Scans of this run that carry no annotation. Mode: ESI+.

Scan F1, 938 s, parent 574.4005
{"peaks": [[566.0701, 14], [565.4568, 85], [557.3859, 18], [539.5845, 16], [529.4091, 28], [488.3766, 22], [487.3989, 93], [431.1898, 31], [389.3481, 100], [387.3059, 18]]}

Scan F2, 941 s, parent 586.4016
{"peaks": [[569.5994, 34], [568.6002, 17], [551.3838, 4], [545.3177, 11], [544.3130, 9], [530.4496, 7], [527.2664, 9], [526.2041, 44], [487.2794, 100], [431.3423, 16]]}

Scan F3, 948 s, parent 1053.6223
{"peaks": [[997.9835, 30], [995.7675, 78], [993.7973, 52], [992.7557, 28], [821.6567, 31], [567.3249, 44], [546.4663, 67], [531.2967, 82], [509.4187, 100], [485.2505, 54]]}

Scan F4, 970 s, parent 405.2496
{"peaks": [[388.3658, 3], [387.3446, 17], [377.4165, 2], [375.3076, 97], [331.2213, 8], [330.2115, 3], [329.1630, 3], [307.2425, 4], [304.1221, 3], [303.2054, 100]]}

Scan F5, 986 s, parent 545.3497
{"peaks": [[527.3309, 11], [402.0984, 2], [364.0654, 2], [208.0595, 2], [185.0770, 21], [184.0735, 100], [160.1902, 2], [156.9305, 2], [105.1103, 8], [104.1069, 40]]}

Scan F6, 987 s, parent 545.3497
{"peaks": [[528.4948, 16], [527.3813, 100], [486.2394, 3], [485.2947, 97], [459.4092, 8], [441.3399, 12], [220.9932, 4], [185.1678, 5], [184.1179, 22], [168.0623, 5]]}

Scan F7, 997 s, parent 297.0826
{"peaks": [[281.0785, 47], [280.2492, 46], [279.2989, 100], [262.2665, 9], [261.2205, 21], [219.1343, 30], [205.1750, 5], [181.1392, 4], [179.1860, 7], [151.1668, 5]]}

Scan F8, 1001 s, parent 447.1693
{"peaks": [[431.1968, 13], [429.3813, 23], [391.1310, 100], [335.1989, 93], [289.1824, 23], [279.1070, 29], [271.2453, 24], [259.0860, 16], [215.1334, 10], [141.1164, 14]]}

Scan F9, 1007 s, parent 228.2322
{"peaks": [[228.2284, 100], [211.2138, 47], [210.1600, 9], [193.1595, 21], [187.1180, 3], [186.1783, 5], [175.1831, 5], [172.0339, 4], [168.1673, 4], [86.0035, 3]]}

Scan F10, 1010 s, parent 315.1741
{"peaks": [[297.1782, 10], [237.1133, 1], [219.1561, 1], [195.0380, 5], [193.0494, 15], [120.9954, 3], [116.9898, 100]]}

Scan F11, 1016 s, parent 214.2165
{"peaks": [[197.1678, 100], [196.1512, 19], [179.1243, 22], [161.1261, 17], [159.0880, 12], [158.0756, 74], [157.0706, 18], [156.1071, 12], [123.0826, 13], [99.0785, 13]]}

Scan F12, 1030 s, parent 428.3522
{"peaks": [[411.3951, 49], [410.4804, 48], [355.2902, 61], [354.0245, 16], [341.0215, 91], [318.9332, 100], [299.1245, 48], [270.1761, 18], [269.2110, 18], [243.1660, 14]]}

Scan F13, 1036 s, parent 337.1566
{"peaks": [[337.1563, 100], [271.1532, 3], [216.8908, 3], [109.1010, 4]]}

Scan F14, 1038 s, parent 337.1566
{"peaks": [[320.3247, 13], [319.2716, 100], [295.1929, 9], [291.3477, 9], [281.2832, 10], [277.2940, 19], [263.1900, 17], [215.2272, 9], [179.1000, 6], [169.0274, 7]]}

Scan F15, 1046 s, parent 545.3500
{"peaks": [[528.4142, 82], [527.3936, 100], [487.3361, 25], [485.3647, 46], [460.0348, 21], [445.5216, 25], [441.2772, 43], [434.3561, 22], [266.1430, 19], [184.0754, 36]]}

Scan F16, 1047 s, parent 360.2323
{"peaks": [[343.2896, 100], [342.2583, 98], [333.3354, 14], [324.9250, 36], [315.2191, 14], [314.3214, 22], [297.2029, 16], [275.0018, 33], [149.0323, 18], [99.0535, 16]]}

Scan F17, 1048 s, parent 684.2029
{"peaks": [[429.0874, 38], [359.0287, 77], [355.0706, 65], [341.0177, 100], [285.0097, 15], [281.0512, 19], [239.0948, 17], [225.0431, 26], [221.0846, 44], [149.0449, 27]]}

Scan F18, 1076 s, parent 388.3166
{"peaks": [[371.3304, 100], [353.1696, 27], [332.2449, 11], [329.2905, 14], [328.1735, 18], [325.3253, 11], [285.8368, 8], [269.2161, 17], [265.1187, 14], [258.1017, 8]]}

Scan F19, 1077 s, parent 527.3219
{"peaks": [[518.9562, 3], [510.3975, 100], [509.3988, 28], [484.4480, 14], [469.4298, 3], [454.1526, 49], [398.1410, 50], [191.0926, 66], [149.1150, 4], [135.0282, 4]]}

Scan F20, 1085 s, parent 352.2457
{"peaks": [[352.2423, 100], [335.2942, 33], [334.2387, 24], [317.2827, 28], [270.2442, 25], [227.1072, 84], [210.1101, 41], [194.1150, 30], [128.9537, 41], [123.1163, 23]]}

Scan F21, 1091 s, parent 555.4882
{"peaks": [[547.0660, 8], [539.4459, 49], [538.3889, 10], [537.3705, 9], [495.4674, 8], [415.2957, 100], [328.1996, 9], [278.1934, 73], [261.1643, 16], [243.2152, 11]]}

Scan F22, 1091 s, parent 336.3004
{"peaks": [[280.1786, 19], [279.8315, 17], [163.0142, 18], [139.1610, 17], [113.9425, 17], [108.9042, 100], [93.0693, 18]]}

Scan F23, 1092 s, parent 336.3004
{"peaks": [[319.3071, 87], [318.3136, 100], [308.6699, 18], [301.0495, 16], [294.2864, 22], [283.2307, 16], [280.1333, 35], [276.1462, 22], [266.1938, 19], [193.1550, 17]]}

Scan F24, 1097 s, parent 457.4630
{"peaks": [[373.1507, 9], [370.4393, 7], [344.3487, 7], [339.3732, 7], [333.8559, 6], [273.8492, 6], [230.2391, 57], [229.2359, 100], [228.2325, 72], [122.8837, 6]]}

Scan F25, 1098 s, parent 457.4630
{"peaks": [[439.3329, 2], [230.1423, 54], [229.1700, 100], [228.1776, 55]]}

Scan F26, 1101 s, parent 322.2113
{"peaks": [[322.2121, 100], [317.3567, 1], [305.2482, 1], [304.2647, 1], [273.8308, 1], [207.2129, 1], [122.9287, 1], [101.0590, 1], [95.0864, 1]]}

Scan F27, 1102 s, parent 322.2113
{"peaks": [[305.2549, 100], [304.3219, 92], [287.2685, 31], [286.2946, 11], [281.1645, 12], [263.2271, 23], [262.2574, 12], [258.0003, 12], [237.9846, 15], [235.2213, 12]]}

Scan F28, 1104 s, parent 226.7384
{"peaks": [[209.9942, 5], [209.1200, 100], [208.2336, 3], [192.1367, 4], [191.1135, 44], [167.1219, 3], [156.1463, 4], [135.0067, 3], [114.0390, 3], [97.1038, 3]]}

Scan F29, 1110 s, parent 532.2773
{"peaks": [[532.2781, 100], [487.2956, 19], [431.2339, 20], [391.2849, 24], [375.1727, 18], [319.7217, 4], [247.7604, 3], [213.1249, 19], [191.1434, 5], [98.0624, 3]]}

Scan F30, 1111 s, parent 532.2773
{"peaks": [[515.4113, 21], [514.4565, 19], [488.5316, 4], [487.4142, 100], [474.3596, 5], [447.4085, 6], [431.2252, 21], [418.6975, 14], [391.3233, 77], [305.0386, 8]]}

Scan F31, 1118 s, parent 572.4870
{"peaks": [[558.5698, 43], [557.5087, 100], [512.3918, 36], [461.3926, 27], [460.3797, 95], [418.3573, 15], [346.2267, 14], [345.2951, 18], [344.3852, 15], [294.8282, 20]]}

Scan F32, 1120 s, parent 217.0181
{"peaks": [[199.1102, 100], [189.1960, 21], [175.1903, 56], [173.0168, 59], [161.0818, 34], [157.0978, 40], [155.0050, 45], [147.1214, 31], [135.1710, 31], [133.1045, 22]]}

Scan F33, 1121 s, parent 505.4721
{"peaks": [[455.9476, 30], [446.2752, 100], [436.9732, 30], [111.9748, 33]]}

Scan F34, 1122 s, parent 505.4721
{"peaks": [[488.3574, 51], [487.4172, 66], [447.3578, 18], [446.4144, 37], [392.0866, 15], [391.2513, 10], [364.3739, 21], [278.3035, 100], [261.2682, 29], [243.2499, 13]]}

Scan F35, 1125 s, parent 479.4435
{"peaks": [[421.2627, 17], [420.2592, 100], [419.2530, 15], [318.1608, 8], [184.0735, 10], [181.0262, 18], [164.0189, 14], [163.0155, 42], [156.0540, 6], [124.9997, 25]]}

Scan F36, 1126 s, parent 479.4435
{"peaks": [[462.4456, 7], [461.3687, 20], [421.4225, 12], [420.2915, 35], [419.3495, 10], [367.2755, 5], [341.2356, 3], [252.1906, 61], [251.1942, 100], [250.1866, 52]]}

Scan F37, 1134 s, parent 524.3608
{"peaks": [[506.3523, 2], [274.1833, 2], [273.1801, 3], [186.0778, 16], [185.0770, 23], [184.0734, 100], [124.9998, 2], [104.1068, 2]]}

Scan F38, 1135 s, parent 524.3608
{"peaks": [[507.4931, 2], [506.3583, 93], [504.4124, 3], [339.3022, 1], [274.1672, 4], [273.1501, 7], [185.9949, 23], [184.9713, 32], [183.9628, 100], [124.8786, 2]]}

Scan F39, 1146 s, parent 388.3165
{"peaks": [[371.2850, 100], [370.2725, 99], [356.2754, 11], [347.2560, 12], [346.3626, 25], [343.2683, 55], [328.3365, 25], [235.2017, 11], [187.1349, 13], [178.0726, 13]]}

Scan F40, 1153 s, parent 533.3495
{"peaks": [[517.4056, 36], [516.5065, 100], [489.3560, 37], [478.4644, 30], [475.2613, 74], [474.2919, 35], [433.2065, 19], [393.4080, 23], [306.7803, 17], [284.1978, 28]]}

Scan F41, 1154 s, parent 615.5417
{"peaks": [[615.5414, 100], [503.4173, 11], [502.4155, 7], [501.4145, 2], [476.4064, 9], [475.3993, 3], [461.4159, 3], [460.4128, 7], [364.2811, 2], [140.1435, 25]]}

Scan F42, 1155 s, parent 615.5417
{"peaks": [[504.4448, 15], [503.4395, 100], [502.4268, 22], [477.4904, 5], [476.4088, 26], [475.3790, 5], [461.4924, 3], [460.5150, 6], [364.2497, 3], [140.0748, 3]]}

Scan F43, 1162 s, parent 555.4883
{"peaks": [[546.9008, 19], [538.4843, 100], [537.4180, 60], [512.3523, 16], [498.4595, 16], [497.3858, 82], [415.3907, 61], [327.2323, 18], [278.3273, 61], [261.2957, 15]]}

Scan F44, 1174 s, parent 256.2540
{"peaks": [[239.2448, 100], [238.2646, 12], [221.2467, 48], [220.2321, 6], [219.2223, 7], [165.1477, 2], [151.1170, 2], [143.1325, 2], [137.0989, 2], [129.0468, 2]]}

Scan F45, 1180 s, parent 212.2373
{"peaks": [[195.1000, 100], [194.1526, 2], [177.0901, 43], [156.1125, 2], [141.9879, 4], [128.0612, 3], [121.0645, 2], [114.1226, 1], [111.0952, 1], [96.9992, 2]]}

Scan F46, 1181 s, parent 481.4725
{"peaks": [[464.4608, 2], [463.3376, 15], [421.3533, 2], [341.2415, 2], [340.3146, 100], [339.3415, 12], [254.2162, 32], [228.2264, 14]]}

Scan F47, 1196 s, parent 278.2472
{"peaks": [[261.2217, 100], [243.2108, 31], [177.1642, 5], [163.1484, 7], [149.1322, 6], [137.1325, 8], [135.1167, 6], [123.1171, 9], [109.1016, 6], [95.0848, 7]]}

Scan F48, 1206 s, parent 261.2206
{"peaks": [[244.2267, 8], [243.2051, 100], [233.2455, 5], [187.2161, 6], [177.1647, 9], [163.1829, 17], [161.1488, 5], [149.0728, 12], [145.0982, 5], [135.0502, 8]]}

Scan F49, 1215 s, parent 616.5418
{"peaks": [[599.6038, 20], [561.2867, 5], [505.4939, 9], [504.4639, 100], [503.4944, 70], [502.5047, 19], [477.5063, 30], [476.4819, 20], [462.5192, 7], [140.0261, 6]]}

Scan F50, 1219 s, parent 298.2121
{"peaks": [[282.1404, 9], [281.2738, 35], [280.2905, 100], [263.2025, 11], [253.2528, 12], [245.2151, 4], [239.2458, 29], [238.2684, 5], [221.2761, 7], [87.9985, 5]]}

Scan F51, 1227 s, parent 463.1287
{"peaks": [[446.2729, 62], [445.4535, 100], [444.4165, 18], [427.4921, 10], [420.0950, 19], [407.1848, 14], [405.4331, 11], [403.4767, 19], [363.1472, 12], [255.1952, 19]]}

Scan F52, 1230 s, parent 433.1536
{"peaks": [[378.0085, 3], [377.0975, 100], [335.1842, 75], [321.0325, 27], [279.1005, 26], [271.1851, 10], [244.9617, 7], [222.9940, 7], [215.0924, 9], [159.0649, 2]]}

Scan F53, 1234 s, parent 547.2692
{"peaks": [[530.5038, 23], [529.3990, 86], [491.2646, 100], [490.3641, 20], [489.5240, 13], [487.3935, 20], [462.2264, 14], [347.3328, 8], [293.1448, 10], [220.9244, 13]]}

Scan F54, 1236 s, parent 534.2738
{"peaks": [[489.1742, 10], [478.2543, 14], [433.1959, 100]]}

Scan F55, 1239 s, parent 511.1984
{"peaks": [[511.1984, 98], [492.3483, 1], [455.1358, 100], [256.2362, 2], [255.2323, 4], [184.0735, 11], [104.1068, 4]]}

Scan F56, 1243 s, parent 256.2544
{"peaks": [[239.1976, 100], [238.1888, 8], [221.1951, 50], [220.2236, 4], [219.1667, 6], [200.1731, 2], [151.0297, 2], [150.0839, 2], [143.1263, 2], [129.0831, 2]]}

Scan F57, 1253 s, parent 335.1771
{"peaks": [[318.3633, 6], [317.3354, 55], [279.1498, 100], [277.1684, 15], [271.2754, 32], [243.1302, 51], [223.0388, 24], [215.1353, 10], [213.1641, 9], [109.1463, 6]]}

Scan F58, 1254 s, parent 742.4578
{"peaks": [[733.0617, 29], [725.3448, 57], [724.5947, 56], [686.2930, 29], [684.4680, 36], [683.5779, 100], [682.7349, 31], [658.2065, 38], [657.2421, 44], [502.4391, 29]]}

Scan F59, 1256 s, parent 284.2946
{"peaks": [[267.9821, 10], [267.2148, 75], [266.2277, 100], [249.2863, 30], [240.2857, 14], [239.2554, 14], [200.0776, 8], [123.0582, 9], [109.1258, 8], [97.0127, 11]]}

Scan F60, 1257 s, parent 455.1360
{"peaks": [[446.8081, 100], [438.3606, 44], [437.3173, 91], [410.4379, 12], [395.1027, 21], [381.3325, 21], [375.2763, 11], [367.3356, 19], [325.1359, 15], [285.6904, 12]]}

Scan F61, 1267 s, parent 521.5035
{"peaks": [[504.4804, 15], [503.5082, 6], [486.2795, 2], [461.4624, 2], [433.4956, 2], [280.2117, 100], [263.2987, 9], [245.2115, 4], [242.2141, 12], [184.1371, 4]]}

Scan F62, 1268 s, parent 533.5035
{"peaks": [[516.5232, 5], [515.4296, 7], [489.3142, 3], [488.4002, 4], [473.3594, 5], [433.1753, 9], [280.2352, 100], [263.2042, 9], [254.2220, 51], [245.2194, 6]]}

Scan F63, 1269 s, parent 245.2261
{"peaks": [[190.1161, 75], [189.1095, 42], [176.0992, 100], [175.1026, 64], [164.1253, 47], [163.1127, 42], [162.0916, 88], [161.1000, 62], [148.0495, 49], [147.0375, 45]]}

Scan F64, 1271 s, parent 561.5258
{"peaks": [[503.3881, 2], [282.2085, 57], [281.2137, 100], [280.2065, 55], [265.1749, 7], [264.1526, 13], [263.2075, 7], [247.1576, 2], [246.1876, 7], [245.2245, 3]]}

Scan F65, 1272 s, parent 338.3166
{"peaks": [[336.0863, 10], [321.3740, 100], [320.3305, 78], [310.2325, 12], [282.1335, 12], [280.1206, 11], [254.2445, 21], [240.1540, 18], [219.1619, 11], [212.0813, 16]]}

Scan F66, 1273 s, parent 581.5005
{"peaks": [[565.7686, 30], [564.5888, 60], [563.3721, 73], [521.5410, 100], [507.3899, 23], [484.3479, 24], [442.0940, 29], [440.8570, 25], [393.4013, 21], [302.3161, 42]]}

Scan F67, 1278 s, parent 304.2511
{"peaks": [[304.2543, 100], [287.2375, 55], [286.2622, 7], [269.2188, 11], [259.2467, 2], [203.1789, 5], [191.1828, 2], [189.1986, 4], [177.0845, 2], [163.1640, 2]]}

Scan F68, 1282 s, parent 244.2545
{"peaks": [[203.2246, 27], [189.1161, 77], [175.0956, 100], [163.1793, 55], [161.0522, 90], [149.0663, 45], [147.0378, 60], [135.0804, 24], [133.0528, 33], [121.0347, 29]]}

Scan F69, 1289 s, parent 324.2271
{"peaks": [[307.3180, 47], [306.2973, 100], [288.1963, 15], [268.3157, 11], [266.2659, 10], [265.2435, 15], [264.2462, 18], [254.3195, 16], [240.2885, 9], [124.1300, 8]]}

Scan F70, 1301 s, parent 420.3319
{"peaks": [[403.3423, 100], [267.2332, 3], [266.2991, 31], [171.1155, 45]]}

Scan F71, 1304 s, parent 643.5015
{"peaks": [[643.5015, 100], [613.4999, 1], [557.4404, 9], [531.3762, 47], [501.3790, 2], [489.3782, 3], [475.3137, 3], [445.3159, 14], [378.2618, 1], [377.2536, 2]]}

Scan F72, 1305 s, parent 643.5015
{"peaks": [[643.4982, 5], [625.5392, 2], [613.5939, 3], [557.5530, 14], [531.4169, 100], [501.4686, 4], [489.4507, 4], [475.3170, 3], [445.3297, 12], [378.2765, 5]]}

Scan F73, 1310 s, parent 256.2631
{"peaks": [[240.2072, 4], [239.2335, 100], [238.1765, 23], [228.1042, 3], [221.2202, 54], [201.2097, 3], [196.1386, 5], [171.1489, 4], [167.1496, 3], [97.1159, 3]]}

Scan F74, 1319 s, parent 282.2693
{"peaks": [[265.2125, 100], [264.2675, 26], [247.2140, 39], [246.1949, 10], [245.2025, 3], [212.2590, 2], [198.1523, 2], [166.1015, 2], [165.0821, 2], [149.1443, 2]]}

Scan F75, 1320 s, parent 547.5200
{"peaks": [[547.5124, 3], [530.4820, 2], [529.4986, 1], [280.2578, 100], [268.2355, 35], [263.2306, 12], [251.2961, 1], [245.1955, 5]]}

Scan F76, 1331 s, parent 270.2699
{"peaks": [[253.2332, 100], [252.2646, 8], [235.2264, 53], [234.2558, 4], [233.2240, 6], [214.1788, 2], [200.1740, 2], [151.1560, 2], [150.1179, 2], [137.1436, 2]]}

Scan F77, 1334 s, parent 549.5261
{"peaks": [[532.4310, 10], [531.4422, 20], [282.2544, 57], [281.2292, 100], [280.2230, 40], [270.3341, 14], [269.3054, 40], [268.2263, 20], [264.2440, 15], [263.3123, 7]]}

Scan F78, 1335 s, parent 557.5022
{"peaks": [[549.0888, 12], [541.6293, 17], [540.5205, 100], [539.3466, 76], [522.6019, 24], [521.3386, 17], [499.4202, 31], [497.4004, 21], [472.0525, 18], [330.9292, 15]]}

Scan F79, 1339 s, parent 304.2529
{"peaks": [[287.2383, 14], [269.2264, 6], [253.9850, 4], [249.2785, 3], [220.1421, 7], [202.1310, 100], [201.1274, 43], [173.0968, 7], [163.8459, 3], [136.9403, 3]]}

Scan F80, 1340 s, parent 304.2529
{"peaks": [[287.2650, 100], [286.2765, 12], [269.2344, 19], [259.2485, 3], [220.2134, 2], [203.1831, 8], [202.1432, 6], [201.1033, 4], [189.1128, 6], [149.1072, 2]]}

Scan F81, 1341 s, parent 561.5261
{"peaks": [[544.4856, 25], [543.4271, 27], [526.5712, 9], [501.3998, 10], [461.4268, 7], [282.2581, 56], [281.2178, 100], [280.2136, 69], [264.2787, 11], [263.2105, 7]]}

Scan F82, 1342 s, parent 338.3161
{"peaks": [[321.3380, 93], [320.3787, 100], [306.3627, 9], [303.3524, 43], [296.3226, 16], [276.1154, 7], [268.2631, 10], [254.1021, 14], [251.1646, 12], [226.1427, 8]]}

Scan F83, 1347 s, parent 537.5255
{"peaks": [[521.2142, 5], [520.1893, 10], [519.4338, 6], [504.0946, 3], [477.5124, 4], [270.2220, 53], [269.2453, 100], [268.2320, 49], [252.2252, 3], [251.2600, 2]]}

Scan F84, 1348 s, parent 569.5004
{"peaks": [[560.0795, 23], [553.4783, 55], [552.5003, 33], [551.4677, 100], [526.9152, 33], [511.5146, 24], [509.3191, 46], [490.5400, 26], [483.2349, 34], [465.2440, 64]]}

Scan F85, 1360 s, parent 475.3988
{"peaks": [[461.4403, 5], [460.4142, 23], [457.4161, 6], [419.2526, 5], [403.3992, 6], [364.2594, 20], [363.2590, 100], [322.2546, 6], [321.2298, 27], [209.0358, 4]]}

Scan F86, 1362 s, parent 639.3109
{"peaks": [[639.3121, 15], [583.2492, 100], [582.2463, 22], [527.1868, 30], [526.1840, 13], [471.1237, 3], [395.0917, 7], [394.0898, 8], [393.0869, 4], [338.0273, 3]]}

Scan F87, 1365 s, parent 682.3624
{"peaks": [[637.3060, 14], [581.2430, 100], [525.1801, 41], [469.1193, 5], [393.0865, 18], [337.0238, 9], [295.1102, 1], [239.0466, 2], [147.1166, 1]]}

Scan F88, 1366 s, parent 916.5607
{"peaks": [[637.3062, 27], [581.2432, 100], [525.1807, 25], [469.1162, 2], [393.0868, 8], [337.0240, 3], [263.2372, 1], [245.2265, 2]]}

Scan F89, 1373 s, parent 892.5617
{"peaks": [[637.3057, 33], [581.2428, 100], [525.1804, 22], [469.1139, 2], [393.0865, 6], [337.0240, 2], [256.2635, 14]]}

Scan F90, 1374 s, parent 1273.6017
{"peaks": [[855.2098, 6], [637.3057, 31], [581.2437, 100], [576.2988, 6], [525.1791, 23], [512.2070, 7], [248.8736, 6], [189.8311, 6], [170.2091, 6], [111.9555, 6]]}

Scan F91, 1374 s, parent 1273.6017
{"peaks": [[637.9609, 3], [637.3110, 100], [581.2797, 39], [525.1793, 15], [469.1105, 2]]}

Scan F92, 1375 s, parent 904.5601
{"peaks": [[637.3047, 8], [581.2430, 100], [525.1805, 50], [469.1181, 9], [393.0868, 27], [337.0239, 18], [295.1094, 2], [268.2636, 2], [239.0468, 3], [147.1168, 3]]}

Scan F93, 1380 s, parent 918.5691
{"peaks": [[583.2493, 76], [582.2461, 100], [581.2431, 43], [527.1872, 32], [526.1844, 49], [525.1812, 27], [395.0926, 9], [394.0900, 23], [393.0870, 28], [337.0241, 22]]}

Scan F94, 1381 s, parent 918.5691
{"peaks": [[640.0005, 3], [639.3903, 99], [638.4350, 100], [637.3936, 33], [583.3115, 3], [582.3386, 3], [581.3657, 2], [282.2444, 2], [281.2469, 6], [280.2458, 7]]}

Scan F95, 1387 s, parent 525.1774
{"peaks": [[469.5542, 100], [468.8300, 4], [413.7513, 6], [295.7726, 1]]}

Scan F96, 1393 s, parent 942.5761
{"peaks": [[637.3056, 31], [581.2426, 100], [525.1802, 21], [469.1208, 1], [393.0868, 7], [337.0235, 2], [289.2530, 2]]}

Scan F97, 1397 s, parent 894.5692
{"peaks": [[659.2874, 43], [639.3110, 38], [638.3088, 28], [583.2485, 86], [582.2455, 100], [581.2435, 35], [527.1880, 16], [526.1830, 22], [493.1127, 48], [256.2632, 13]]}

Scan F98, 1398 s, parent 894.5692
{"peaks": [[660.3706, 1], [659.3256, 5], [640.4668, 1], [639.3412, 100], [638.3676, 80], [637.3323, 21], [583.3400, 2], [582.3810, 2], [256.2334, 1]]}

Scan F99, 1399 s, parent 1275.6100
{"peaks": [[1255.2144, 3], [639.4156, 34], [638.3635, 100], [637.3135, 51], [583.3412, 19], [582.3710, 38], [581.4934, 26], [526.2346, 7], [525.2604, 16], [471.0309, 3]]}

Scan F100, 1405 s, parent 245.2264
{"peaks": [[217.1509, 29], [203.1314, 29], [189.1145, 66], [175.1208, 95], [163.0926, 67], [161.0721, 100], [149.0806, 38], [147.1007, 64], [133.0434, 76], [121.0000, 29]]}

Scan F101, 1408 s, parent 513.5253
{"peaks": [[374.0432, 2], [258.2701, 50], [257.2673, 100], [256.2636, 58], [208.9061, 2], [146.9821, 2]]}

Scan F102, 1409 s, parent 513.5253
{"peaks": [[258.2340, 53], [257.2408, 100], [256.2569, 52]]}

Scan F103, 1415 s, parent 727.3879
{"peaks": [[709.7371, 14], [700.3547, 5], [691.5239, 4], [670.2275, 4], [669.4372, 100], [668.6221, 17], [667.6504, 5], [629.6387, 4], [599.9034, 7], [586.6008, 6]]}

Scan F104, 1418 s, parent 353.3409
{"peaks": [[191.1798, 44], [165.1640, 26], [151.1484, 78], [149.1327, 30], [137.1327, 57], [123.1170, 80], [111.1169, 64], [109.1012, 100], [97.1011, 49], [95.0854, 40]]}

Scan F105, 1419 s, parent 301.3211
{"peaks": [[284.3200, 36], [283.2862, 100], [271.2828, 10], [257.1914, 14], [255.1158, 21], [243.0945, 13], [227.2101, 18], [219.1347, 15], [217.1791, 10], [191.2292, 9]]}

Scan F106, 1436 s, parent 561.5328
{"peaks": [[544.5519, 69], [543.4985, 77], [526.5735, 17], [503.3738, 20], [500.9928, 18], [499.0465, 17], [477.2268, 24], [461.3651, 18], [306.3725, 100], [268.3109, 24]]}

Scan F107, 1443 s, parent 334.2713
{"peaks": [[334.2723, 21], [316.3013, 11], [304.2610, 100], [278.2106, 5], [263.8214, 3], [248.8130, 4], [207.0261, 3], [166.1229, 5], [146.9629, 3], [128.9539, 4]]}

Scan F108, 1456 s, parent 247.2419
{"peaks": [[247.2448, 90], [191.1426, 59], [177.1143, 61], [165.1415, 28], [163.1249, 82], [151.0955, 32], [149.0749, 100], [135.0505, 98], [121.0489, 45], [95.0437, 24]]}

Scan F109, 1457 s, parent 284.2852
{"peaks": [[267.2772, 100], [266.3041, 23], [249.2657, 54], [248.2617, 14], [247.2722, 6], [199.2036, 2], [185.2133, 2], [171.1621, 2], [165.0992, 2], [150.0933, 2]]}

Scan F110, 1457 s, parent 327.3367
{"peaks": [[268.3034, 26], [166.1067, 18], [147.0269, 16], [105.0325, 16], [98.9841, 100]]}

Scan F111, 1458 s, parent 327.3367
{"peaks": [[310.3560, 34], [309.2635, 84], [292.3382, 15], [285.2171, 19], [282.2715, 14], [271.2503, 12], [267.2172, 20], [251.9931, 13], [250.9564, 100], [174.9398, 14]]}

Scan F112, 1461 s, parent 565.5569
{"peaks": [[284.2667, 55], [283.2681, 100], [282.2848, 53], [267.3251, 2], [266.2677, 2], [265.2454, 1], [248.2063, 1], [247.2260, 1]]}

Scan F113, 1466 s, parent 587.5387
{"peaks": [[570.4982, 40], [569.4283, 52], [527.3979, 30], [447.2598, 29], [446.3651, 45], [370.2298, 14], [306.3033, 100], [305.3768, 16], [289.3152, 20], [282.2135, 55]]}

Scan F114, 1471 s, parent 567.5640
{"peaks": [[549.4796, 7], [507.3288, 4], [495.4417, 3], [286.1963, 23], [285.2372, 66], [284.2159, 100], [283.2349, 64], [282.1958, 19], [267.2340, 4], [249.1760, 2]]}

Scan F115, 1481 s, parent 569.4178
{"peaks": [[552.4631, 17], [551.5045, 31], [510.4343, 8], [509.4044, 17], [497.5576, 8], [485.1970, 9], [311.2644, 11], [288.2650, 100], [286.3071, 7], [285.3366, 12]]}

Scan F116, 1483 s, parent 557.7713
{"peaks": [[549.1287, 16], [541.6227, 29], [540.6185, 100], [539.3660, 62], [522.6534, 26], [515.3174, 36], [497.3890, 23], [483.2924, 16], [469.5318, 16], [417.0554, 32]]}

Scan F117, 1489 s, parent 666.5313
{"peaks": [[649.5807, 12], [648.5062, 17], [631.6098, 7], [621.1125, 6], [610.5134, 10], [606.5535, 11], [526.0173, 100], [385.2186, 58], [384.2752, 52], [383.2600, 6]]}

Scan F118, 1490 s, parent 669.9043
{"peaks": [[652.5740, 20], [651.4532, 11], [638.4787, 7], [614.3129, 35], [613.3162, 100], [609.5457, 8], [571.5648, 7], [557.2769, 7], [539.3779, 6], [369.3120, 7]]}

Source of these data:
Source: Homo sapiens
Mass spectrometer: LTQ Orbitrap Velos
Preparation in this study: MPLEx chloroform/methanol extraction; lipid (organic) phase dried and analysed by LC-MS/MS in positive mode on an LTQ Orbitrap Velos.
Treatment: MERS-CoV delta16 mutant infection
Method: lipidomics, positive mode
Time: 18 hours
Material: Calu-3 2B4 cells
Data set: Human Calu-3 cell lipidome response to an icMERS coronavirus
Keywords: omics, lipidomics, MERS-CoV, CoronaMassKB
